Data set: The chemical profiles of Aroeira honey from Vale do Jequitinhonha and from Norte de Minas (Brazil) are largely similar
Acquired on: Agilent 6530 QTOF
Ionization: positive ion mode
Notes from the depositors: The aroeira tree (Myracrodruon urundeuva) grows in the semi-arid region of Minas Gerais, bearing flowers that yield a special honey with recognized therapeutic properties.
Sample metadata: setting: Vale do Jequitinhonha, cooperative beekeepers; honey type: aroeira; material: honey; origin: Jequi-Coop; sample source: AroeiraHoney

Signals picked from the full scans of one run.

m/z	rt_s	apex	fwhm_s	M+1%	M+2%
316.994	253	1.3e3	9	-	-
309.124	254	1.0e3	9	-	-
329.173	254	1.0e3	18	-	-
441.298	254	1.0e3	30	43	-
193.929	254	1.2e3	7	-	-
344.137	255	1.2e3	8	-	-
142.994	255	1.0e3	6	-	-
113.964	255	2.2e3	32	-	-
116.931	255	1.5e3	31	-	-
393.297	255	1.2e3	38	-	-
391.283	256	2.0e3	5	-	-
167.035	256	1.3e3	4	-	-
141.000	257	1.7e3	6	-	-
114.948	257	1.2e3	4	-	-
344.133	258	1.4e3	4	39	-
219.048	258	1.0e3	14	-	-
236.152	259	1.4e3	3	-	-
141.958	259	1.3e3	9	-	-
138.055	259	1.1e3	6	-	-
138.964	259	2.8e3	7	-	-
122.096	260	2.1e3	3	-	-
279.161	260	1.5e3	17	-	-
216.121	261	9.7e2	5	-	-
110.009	261	1.8e3	8	-	-
279.157	263	1.5e3	4	-	-
308.113	263	1.3e3	2	-	-
105.034	263	1.2e3	9	-	-
167.033	264	1.2e3	7	-	-
316.999	264	1.1e3	5	-	-
110.071	265	1.8e3	75	-	-
158.996	265	1.4e3	4	-	-
149.063	266	1.3e3	4	-	-
109.943	266	2.1e3	2	-	-
236.150	267	1.3e3	6	-	-
114.064	267	9.7e2	7	-	-
265.024	267	1.4e3	29	-	-
122.949	267	1.0e3	9	-	-
113.061	268	9.9e2	19	-	-
140.957	269	2.0e3	36	-	-
126.056	269	1.0e3	7	-	-
152.903	270	2.7e3	124	-	-
144.980	270	9.9e2	4	-	-
145.050	271	1.0e3	4	-	-
218.930	272	1.1e3	7	-	-
382.148	272	1.3e3	25	-	-
122.056	272	1.3e3	8	-	-
126.967	272	1.1e3	17	-	-
141.001	273	1.3e3	6	-	-
166.959	273	1.8e3	47	-	-
108.914	274	1.1e3	4	-	-
243.942	274	1.0e3	66	-	-
329.172	274	9.7e2	6	-	-
255.268	275	1.1e3	22	-	-
142.907	275	9.9e2	20	-	-
122.965	276	1.2e3	7	-	-
216.125	276	1.1e3	13	-	-
295.160	276	9.8e2	3	-	-
121.029	277	2.5e3	43	-	-
391.286	277	1.6e3	26	-	-
365.105	277	1.3e3	5	-	-
158.059	277	1.2e3	4	-	-
127.073	277	1.1e3	12	-	-
126.968	277	1.1e3	6	-	-
149.060	278	1.3e3	3	-	-
207.033	278	1.0e3	8	-	-
301.190	278	9.9e2	5	-	-
134.893	278	2.3e3	45	-	-
204.056	279	1.1e3	18	-	-
141.003	279	1.3e3	9	-	-
445.797	279	1.1e3	37	-	-
109.029	280	1.1e3	5	-	-
112.998	280	1.1e3	11	-	-
198.931	280	9.6e2	11	-	-
124.895	280	1.0e3	6	-	-
135.046	280	1.0e3	7	-	-
110.071	281	1.6e3	9	-	-
234.148	281	1.3e3	14	-	-
175.920	282	1.4e3	34	-	-
125.927	282	1.1e3	7	-	-
122.968	282	1.8e3	8	-	-
104.009	282	1.4e3	7	-	-
316.995	282	1.4e3	17	-	-
128.928	283	9.8e2	3	-	-
112.958	284	1.1e3	4	-	-
106.973	284	1.0e3	13	-	-
138.964	284	2.6e3	33	-	-
161.063	284	1.3e3	33	-	-
109.101	284	1.2e3	7	-	-
126.951	284	1.0e3	15	-	-
152.980	285	1.2e3	8	-	-
219.047	285	1.0e3	11	-	-
278.150	285	9.7e2	14	-	-
182.084	285	1.4e3	5	-	-
309.120	285	1.3e3	9	-	-
124.040	286	1.6e3	2	-	-
149.060	286	1.5e3	4	-	-
102.944	287	1.1e3	24	-	-
181.986	287	1.0e3	3	-	-
194.084	288	1.0e3	4	-	-
150.112	288	9.8e2	14	-	-
300.147	288	1.7e3	10	-	-
116.931	288	1.3e3	8	-	-
236.151	288	1.1e3	14	-	-
152.983	289	1.6e3	6	-	-
219.079	289	1.0e3	11	-	-
216.941	289	9.8e2	12	-	-
193.930	289	1.6e3	19	-	-
170.995	289	1.3e3	9	-	-
248.152	290	1.4e3	5	-	-
393.302	290	1.0e3	5	-	-
241.944	290	2.5e3	173	-	-
297.240	290	1.4e3	28	-	-
309.123	290	1.3e3	9	-	-
282.133	291	2.1e3	12	-	-
128.050	291	1.7e3	10	-	-
328.130	292	2.1e3	23	-	-
133.928	292	1.8e3	23	-	-
126.967	292	1.0e3	17	-	-
237.087	292	3.9e3	9	19	-
280.119	292	2.7e3	25	-	-
129.053	292	1.0e3	5	-	-
236.149	294	1.2e3	11	-	-
308.114	294	3.2e3	29	-	-
161.063	294	1.4e3	4	-	-
219.047	294	1.0e3	9	-	-
232.133	295	3.8e3	119	-	-
132.102	296	3.0e3	6	-	-
141.002	296	1.3e3	18	-	-
318.008	296	9.8e2	2	-	-
298.129	296	1.5e3	20	-	-
366.116	297	2.8e3	21	-	-
167.033	297	1.4e3	4	-	-
174.993	297	1.2e3	7	-	-
107.050	298	2.8e3	8	-	-
311.113	298	1.3e3	10	-	-
271.976	298	1.2e3	5	-	-
119.086	298	1.1e3	12	-	-
315.157	298	1.0e3	30	-	-
218.932	298	1.0e3	10	-	-
137.060	299	3.3e3	11	-	-
118.066	299	2.8e3	8	-	-
109.065	299	2.4e3	8	-	-
329.085	300	4.4e3	9	17	-
365.106	300	2.0e3	9	-	-
300.145	300	1.6e3	19	-	-
226.045	300	1.3e3	6	-	-
318.005	300	1.2e3	6	-	-
103.055	300	2.8e3	6	-	-
116.933	300	1.1e3	7	-	-
122.067	300	1.1e3	7	-	-
248.149	301	1.5e3	18	-	-
161.065	301	1.3e3	4	-	-
133.929	301	1.2e3	6	-	-
122.024	301	1.2e3	8	-	-
250.165	302	2.3e3	9	21	-
220.029	302	1.9e3	9	-	-
204.060	302	1.4e3	5	-	-
143.034	302	1.1e3	26	-	-
219.050	302	1.0e3	14	-	-
282.135	303	2.5e3	22	28	-
382.145	303	1.1e3	5	-	-
236.151	303	1.3e3	6	-	-
393.298	303	1.3e3	38	-	-
144.103	304	1.8e3	16	-	-
309.120	304	1.2e3	18	-	-
128.952	304	3.1e3	150	-	-
122.968	305	2.2e3	49	-	-
126.950	305	1.1e3	10	-	-
141.000	305	1.0e3	3	-	-
245.080	305	1.0e3	13	-	-
258.135	306	3.8e3	19	20	-
329.172	306	1.3e3	13	-	-
161.065	306	1.5e3	12	-	-
316.138	306	1.3e3	16	-	-
174.991	306	1.1e3	12	-	-
248.151	307	2.0e3	5	-	-
194.082	307	1.0e3	10	-	-
104.010	307	9.6e2	14	-	-
278.151	308	1.4e3	11	-	-
507.195	308	9.6e2	4	-	-
158.151	308	9.6e2	9	-	-
275.112	308	1.3e3	5	-	-
382.150	308	1.2e3	6	-	-
230.140	309	3.7e3	14	-	-
441.802	309	1.2e3	35	-	-
180.976	309	9.9e2	6	-	-
414.270	310	1.2e3	14	-	-
276.190	312	1.5e3	6	-	-
124.040	312	9.7e2	6	-	-
116.931	312	1.8e3	18	-	-
295.159	312	1.7e3	39	-	-
391.285	313	1.8e3	63	36	-
189.066	313	1.8e3	5	-	-
194.118	313	1.2e3	15	-	-
236.151	313	9.7e2	8	-	-
232.134	313	3.6e3	11	-	-
506.189	313	3.4e3	13	32	-
488.177	313	1.2e3	18	-	-
297.240	314	1.2e3	21	-	-
232.136	314	3.0e3	6	-	-
